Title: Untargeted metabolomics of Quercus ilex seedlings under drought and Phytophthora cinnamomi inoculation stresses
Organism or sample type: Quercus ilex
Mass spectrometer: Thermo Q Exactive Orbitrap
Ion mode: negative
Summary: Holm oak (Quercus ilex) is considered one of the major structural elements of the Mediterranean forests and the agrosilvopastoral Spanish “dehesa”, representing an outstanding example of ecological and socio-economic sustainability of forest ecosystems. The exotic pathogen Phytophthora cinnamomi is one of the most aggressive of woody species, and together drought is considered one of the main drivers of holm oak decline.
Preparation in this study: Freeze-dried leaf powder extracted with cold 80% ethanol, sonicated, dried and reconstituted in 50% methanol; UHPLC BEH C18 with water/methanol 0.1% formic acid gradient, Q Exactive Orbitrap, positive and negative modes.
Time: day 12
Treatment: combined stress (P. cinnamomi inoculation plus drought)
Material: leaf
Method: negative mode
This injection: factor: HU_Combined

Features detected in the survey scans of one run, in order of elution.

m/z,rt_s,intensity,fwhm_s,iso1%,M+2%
395.1920,222,1.2e6,4,18,-
319.0855,223,3.3e6,3,15,5
528.0361,223,1.6e6,2,51,-
383.0384,223,2.0e6,4,17,-
353.0488,223,9.6e5,3,17,-
447.1144,224,5.6e6,5,20,4
933.0640,224,5.0e6,2,90,-
751.1516,224,1.6e6,3,39,-
963.1755,224,1.5e6,3,46,16
664.0707,224,5.2e6,3,71,-
183.0662,225,1.2e6,4,-,-
624.0757,225,1.7e6,3,71,-
475.0338,225,1.1e6,3,45,-
739.1879,225,9.4e5,8,46,-
587.0575,225,8.8e5,3,61,-
371.0981,225,1.4e6,4,17,-
652.0577,226,1.2e6,3,54,-
230.1032,226,9.8e5,4,9,-
614.0602,226,1.1e6,3,55,-
164.9569,227,3.0e6,11,-,-
584.6264,227,9.0e5,7,-,-
720.1590,227,4.5e6,5,73,-
721.1402,228,1.5e6,2,46,-
401.1088,228,1.6e6,4,19,-
467.0361,228,9.2e5,3,55,-
309.1190,229,1.9e6,4,16,-
725.1724,229,4.3e6,8,42,13
389.0878,229,1.2e6,4,21,-
316.0328,229,1.7e6,2,29,-
222.0771,229,9.9e5,3,14,-
864.1905,229,9.8e5,6,84,-
633.0734,229,3.8e6,3,29,10
241.0717,229,2.4e6,3,13,-
393.0497,229,1.5e6,4,18,-
707.1615,229,7.4e5,4,-,-
113.9888,230,5.8e6,3,-,-
508.1008,230,8.1e5,4,-,-
723.1566,230,1.9e6,4,38,-
451.2185,230,9.9e5,6,25,-
361.1139,230,8.1e5,4,19,-
591.1145,231,3.4e6,4,37,-
210.0407,231,1.2e6,4,-,-
651.0509,231,3.9e6,2,64,-
613.0535,231,3.5e6,2,60,-
395.1920,231,2.3e6,3,23,-
601.0548,231,1.6e6,2,69,-
584.1248,231,1.4e6,7,34,-
662.0416,231,8.0e5,2,64,-
576.1272,231,5.7e6,4,67,-
300.1087,231,3.8e6,3,16,-
346.1141,231,1.0e6,3,19,-
403.1242,232,8.3e5,3,22,-
747.1007,232,5.6e6,2,82,-
746.0938,232,3.4e6,3,84,-
110.9757,232,2.4e6,2,-,-
132.9233,232,1.2e6,2,-,-
419.0982,232,3.1e6,4,25,-
483.0782,232,2.0e6,2,-,-
109.0290,232,1.6e6,1,-,-
407.0980,232,1.3e6,4,-,-
892.6415,232,1.3e6,3,55,-
295.0456,232,9.4e5,2,-,-
1017.2104,232,8.8e5,2,52,-
419.0296,232,8.1e5,5,-,-
721.6670,232,7.6e5,3,49,-
216.0875,233,3.9e6,2,8,-
891.1331,233,2.1e6,3,78,-
100.9335,233,4.9e6,2,-,-
455.0362,233,1.0e6,6,-,-
647.1382,233,8.7e5,5,43,-
289.1027,233,7.7e5,2,-,-
401.0547,233,1.6e6,5,21,-
388.9966,233,8.9e5,5,-,-
407.0073,234,5.1e6,4,25,-
328.0483,234,3.8e6,4,15,-
286.7563,234,1.8e6,4,-,-
130.9440,234,1.8e6,5,-,-
115.9206,234,1.7e6,5,-,-
144.9233,234,1.6e6,6,-,-
203.0712,234,1.3e6,3,-,-
327.0529,234,1.2e6,4,-,-
96.9679,234,9.6e5,5,-,-
149.0239,234,9.6e5,3,-,-
689.1504,234,9.4e5,4,-,-
587.1366,234,8.7e5,4,-,-
341.0875,234,7.8e5,4,-,-
117.9286,234,2.2e6,4,12,-
132.9233,234,1.8e6,4,-,-
286.7671,234,1.1e6,3,-,-
291.4042,234,1.0e6,3,-,-
727.1932,234,1.0e6,2,37,-
121.0291,234,9.3e5,3,-,-
205.0503,234,8.8e5,4,-,-
355.0301,234,7.6e5,4,-,-
245.0816,234,5.7e6,3,20,-
100.9335,234,5.0e6,2,-,-
109.0291,234,3.2e6,4,-,-
125.0240,234,3.0e6,4,10,-
112.9890,234,2.7e6,7,-,-
165.0191,234,2.1e6,5,-,-
677.1263,234,1.8e6,4,-,-
481.1345,234,1.4e6,4,22,-
214.0719,234,1.2e6,3,-,-
615.1285,234,1.2e6,3,-,-
421.0234,234,1.2e6,4,33,-
144.7899,234,1.2e6,3,-,-
114.9339,234,1.1e6,5,-,-
221.0816,234,1.1e6,3,-,-
101.9336,234,8.6e5,5,-,-
150.0558,234,7.3e5,3,-,-
869.2296,235,5.4e6,3,55,21
72.2693,235,4.0e6,4,-,-
323.0327,235,2.7e6,3,-,-
123.0447,235,1.9e6,2,-,-
149.0241,235,1.4e6,3,-,-
301.1036,235,1.1e6,3,-,-
635.0886,235,1.0e6,4,42,-
290.0885,235,9.9e5,3,-,-
632.0619,235,9.8e5,5,-,-
580.1157,235,9.2e5,3,-,-
118.9267,235,7.8e5,4,-,-
191.0196,235,2.4e6,6,-,-
121.0293,235,9.5e5,2,-,-
385.0327,235,2.7e6,4,-,-
465.1039,235,2.4e6,3,24,-
291.4115,235,1.3e6,2,-,-
179.0349,235,1.0e6,4,-,-
463.0881,235,3.6e6,3,25,-
358.0623,235,3.4e6,5,-,-
311.0530,235,7.8e5,5,-,-
197.0454,235,7.4e5,3,-,-
891.6348,236,1.8e6,5,-,-
112.9812,236,1.4e6,2,-,-
451.1241,236,1.3e6,4,30,-
203.0561,236,8.5e5,2,-,-
625.1556,236,8.5e5,3,55,-
113.9888,236,5.7e6,3,-,-
163.0397,236,3.9e6,3,14,-
119.0500,236,1.6e6,3,-,-
409.0301,236,1.6e6,6,-,-
333.0614,236,1.2e6,5,-,-
546.1617,236,8.1e5,2,-,-
433.9935,236,7.6e5,2,-,-
112.9895,236,1.9e6,13,-,-
451.1608,236,9.0e5,3,-,-
196.8947,236,8.9e5,4,-,-
756.1066,236,7.5e5,5,82,-
435.0696,237,4.2e6,3,18,-
345.1188,237,2.9e6,2,17,-
405.0806,237,2.1e6,3,24,-
487.1667,237,1.1e6,2,18,-
425.1453,237,4.2e6,3,24,4
329.0877,238,8.0e6,3,14,3
112.9814,238,1.7e6,4,-,-
748.1085,238,1.4e6,4,73,-
433.1350,238,9.2e5,2,16,-
183.0297,238,8.7e5,3,-,-
319.0855,238,3.2e6,4,15,5
495.0781,238,1.6e6,3,22,-
219.1237,238,1.1e6,3,10,-
612.0755,239,2.2e6,4,64,-
561.1401,239,7.2e6,3,34,9
633.0733,239,2.5e6,4,39,-
584.1246,239,1.4e6,8,73,-
455.1559,239,1.1e6,3,23,-
830.0973,239,1.7e6,4,90,-
211.0611,240,9.3e5,3,12,-
405.0497,240,8.1e6,3,16,4
483.0781,240,3.3e6,4,23,5
423.0933,240,3.4e6,3,22,4
112.9818,240,2.0e6,5,-,-
508.1008,240,1.0e6,3,49,-
593.1301,241,5.3e6,3,31,8
709.0786,241,9.2e5,3,60,-
481.0989,241,2.2e6,3,22,-
785.0842,241,1.6e6,4,34,10
652.1328,241,1.3e6,4,88,-
392.0385,241,9.8e5,3,34,-
607.1458,242,1.3e6,3,36,9
527.1402,242,1.2e6,3,26,-
882.1970,242,1.1e6,5,-,-
257.1030,242,9.1e5,3,14,-
576.1272,243,7.0e6,4,69,-
451.2185,243,2.6e6,3,23,5
167.0349,243,1.8e6,3,10,-
138.0560,243,1.3e6,3,-,-
625.1161,243,8.0e5,3,44,-
881.1935,243,2.2e6,5,-,-
167.0712,243,1.2e6,3,14,-
387.0933,243,1.1e6,3,17,-
465.1037,243,1.0e6,3,24,-
489.1979,243,8.2e5,3,24,-
720.1589,243,2.1e6,13,86,-
373.0926,243,1.0e6,4,27,-
435.1507,244,1.0e6,3,17,-
165.0556,244,1.4e6,3,12,-
541.2136,244,1.1e6,3,24,-
393.1766,244,8.7e5,7,17,-
293.0304,244,8.3e5,3,15,-
407.1557,244,2.3e6,4,20,-
591.1144,244,1.5e6,4,41,-
287.0561,245,3.2e6,3,18,-
389.1452,245,8.4e5,3,20,-
303.0509,245,2.7e6,4,13,-
675.1117,245,2.2e6,3,31,7
112.9893,245,1.6e6,12,-,-
173.0818,245,1.3e6,3,-,-
241.1081,245,1.2e6,3,19,-
413.1664,245,1.0e6,4,19,-
421.1130,245,8.5e5,4,18,-
645.1228,245,8.1e5,3,34,-
469.0972,245,7.4e5,5,18,-
499.0861,246,8.7e5,3,24,-
178.0509,246,7.4e5,3,-,-
329.0877,246,1.4e6,3,20,-
375.0930,246,8.9e5,3,22,-
551.0390,246,2.6e6,3,46,-
181.0869,246,1.2e6,3,9,-
347.0770,246,1.1e6,3,19,-
519.0899,246,9.2e5,3,27,31
581.0912,247,1.2e6,3,23,-
597.1070,247,1.2e6,3,26,-
633.0732,247,9.3e5,3,59,-
91.0036,247,7.8e6,78,-,-
437.1088,247,3.3e6,3,24,-
603.0703,247,3.2e6,3,62,-
483.0782,247,2.0e6,3,22,-
652.1327,247,1.0e6,4,75,-
395.1920,247,1.6e6,3,-,-
501.1829,248,8.4e5,3,18,-
511.2029,248,1.8e6,3,20,-
439.1608,248,2.8e6,3,24,-
963.1751,248,9.1e5,5,48,18
142.9750,249,9.4e5,130,-,-
348.1298,249,6.2e6,3,15,3
144.0453,249,4.9e6,3,8,-
377.0876,249,3.3e6,4,21,4
181.0506,249,2.2e6,3,12,-
647.1981,249,1.4e6,4,37,-
256.0227,249,1.0e6,3,11,-
321.1188,249,1.0e6,3,17,-
286.0122,249,7.3e5,3,24,-
431.1556,250,1.5e6,2,20,-
407.1347,250,8.7e5,5,28,-
325.0927,250,1.7e6,3,18,-
677.2086,250,9.2e5,2,30,-
403.1243,250,8.0e5,3,-,-
121.0294,250,3.0e6,1,-,-
858.0662,250,7.9e5,3,76,-
542.0336,251,7.9e5,4,64,-
177.0192,251,3.1e6,1,-,-
469.1714,251,2.8e6,3,25,6
148.0767,251,8.2e5,3,-,-
219.1236,251,9.1e5,2,-,-
121.0294,252,4.4e6,2,8,-
194.9464,252,1.5e6,91,-,-
285.1343,252,2.4e6,3,17,-
198.9363,252,1.4e6,83,-,-
611.0677,252,7.7e5,3,73,-
689.1506,252,7.3e5,3,35,-
291.0123,252,9.1e5,3,13,-
527.2344,252,8.7e5,3,28,-
285.0615,253,2.5e6,3,17,-
551.0807,253,1.7e6,4,22,-
407.0983,253,9.5e5,3,-,-
527.1401,253,9.0e5,3,31,-
521.0907,253,7.6e5,4,28,-
382.1142,253,3.3e6,3,18,-
567.0966,253,2.5e6,4,24,-
347.1345,253,1.3e6,3,16,-
175.0611,253,3.6e6,3,9,-
447.1638,253,1.3e6,3,18,-
827.1232,253,1.0e6,3,37,-
822.0997,253,8.5e5,3,80,-
445.1350,254,1.5e6,3,21,-
511.1089,254,1.4e6,3,25,11
467.0361,254,1.0e6,3,50,-
165.0192,254,1.7e6,4,9,-
417.1402,254,1.5e6,3,16,-
489.0807,254,1.2e6,4,21,32
686.0652,255,9.8e5,5,93,-
525.2186,255,9.3e5,3,25,-
451.2185,255,3.4e6,3,23,5
413.1664,255,9.5e5,3,-,-
541.1692,256,1.3e6,3,28,-
511.1794,256,1.2e6,3,22,-
860.0820,256,7.3e5,3,95,-
647.1981,256,3.7e6,3,34,11
579.1506,256,3.2e6,3,33,9
539.1402,256,1.1e6,3,29,-
425.1454,257,3.1e6,3,20,-
523.1666,257,1.5e6,3,22,-
293.0279,257,9.6e5,3,11,-
677.2083,257,9.4e5,3,27,-
179.0349,257,7.9e6,3,10,-
449.1089,257,2.3e6,3,22,-
631.2030,257,9.3e5,3,34,-
495.1145,258,8.9e5,2,23,-
535.0857,258,1.1e6,3,22,-
113.9887,258,6.3e6,2,-,-
409.0598,258,1.8e6,3,18,-
391.1245,259,4.5e6,2,17,3
78.9590,259,2.8e6,30,-,-
652.1328,259,9.4e5,6,-,-
483.1144,259,3.5e6,3,23,4
501.1828,259,2.1e6,3,19,-
175.0611,259,2.1e6,3,-,-
453.1191,259,1.8e6,3,26,-
686.0652,259,1.2e6,3,62,-
101.0243,259,1.1e6,210,-,-
453.0675,260,2.0e6,3,20,-
143.0349,260,1.1e6,5,-,-
785.0837,260,1.1e6,6,68,-
243.0484,260,1.0e6,3,-,-
393.1766,260,2.2e6,4,19,-
100.9335,260,2.1e6,10,-,-
417.1404,260,1.7e6,3,18,-
384.1451,260,1.4e6,3,22,-
401.0877,260,9.4e5,3,24,-
729.1457,260,3.4e6,3,43,16
395.1921,260,2.7e6,3,22,-
325.0927,261,4.4e6,4,17,3
709.0786,261,1.3e6,3,63,-
429.1037,261,2.1e6,3,20,-
677.2085,261,9.3e5,3,36,-
347.1248,261,7.5e5,3,22,-
415.1245,262,5.1e6,3,20,-
538.0557,262,1.5e6,3,55,-
576.0534,262,8.0e5,3,61,-
112.9909,262,7.9e5,6,-,-
355.1033,262,3.1e6,3,18,-
436.0883,262,1.1e6,2,27,-
419.1560,262,8.7e5,3,22,-
347.0770,263,5.1e6,3,19,4
451.2185,263,2.3e6,3,23,-
508.1008,263,1.1e6,3,63,-
593.1301,263,1.0e6,3,35,-
597.1066,263,8.1e5,3,60,-
261.0880,263,3.0e6,6,15,-
113.9887,264,5.6e6,2,-,-
259.0723,264,1.2e6,3,17,-
523.1665,264,3.2e6,3,26,7
635.0890,264,1.9e6,3,24,-
437.1087,265,1.7e6,3,22,-
503.1765,265,8.6e5,3,28,-
469.0048,265,1.0e6,3,25,-
357.1189,265,9.1e5,3,16,-
407.0982,266,3.8e6,3,21,-
199.0975,266,6.2e6,3,10,-
137.0970,266,1.0e6,3,-,-
675.1116,266,8.3e6,3,33,10
645.1225,266,4.6e6,3,33,10
477.1378,266,4.2e6,3,17,4
691.1279,266,2.1e6,3,30,10
415.1374,266,1.7e6,3,15,39
341.1239,266,1.6e6,2,19,-
623.1407,266,1.4e6,2,43,-
613.1117,266,1.4e6,3,37,32
493.1540,267,3.1e6,3,25,-
575.1190,267,1.5e6,3,-,-
491.1229,267,1.4e6,3,29,-
389.0877,267,1.1e6,7,24,-
413.1662,267,9.0e5,3,-,-
300.1086,267,4.0e6,3,14,-
525.2184,267,1.6e6,3,27,-
436.0879,267,9.7e5,3,19,-
407.1450,267,8.7e5,2,21,-
576.1267,267,3.4e6,4,62,-
453.1614,267,1.1e6,2,25,-
471.1506,267,2.6e6,3,24,6
437.0728,267,1.0e6,3,25,-
195.0661,267,7.3e5,3,-,-
401.0875,268,6.9e6,3,25,4
459.1508,268,2.9e6,3,22,-
337.0928,268,4.4e6,3,18,-
319.0820,268,4.2e6,3,17,-
541.0257,268,4.6e6,3,50,-
259.0586,268,1.7e6,3,-,-
241.1081,268,1.5e6,3,16,-
663.0623,268,1.5e6,3,80,-
542.0286,268,1.0e6,2,-,-
593.1303,268,7.9e5,3,33,-
541.1924,269,4.5e6,2,51,-
100.9335,269,2.6e6,6,-,-
229.0691,269,1.9e6,3,11,-
541.2137,269,1.5e6,3,25,-
571.2029,269,1.2e6,3,34,-
587.1979,269,1.2e6,3,33,-
327.0517,269,1.2e6,3,13,-
333.1189,269,1.1e6,3,15,-
423.1060,269,1.0e6,3,16,-
439.1221,269,9.6e5,3,23,-
542.1959,269,1.3e6,2,-,-
429.1037,269,2.4e6,3,22,-
215.0350,269,1.5e6,3,15,-
861.0894,269,1.4e6,3,97,-
323.0325,269,1.3e6,3,20,31
466.0281,269,8.4e5,3,49,-
327.0720,270,2.7e6,3,19,10
391.1011,270,1.6e6,3,13,-
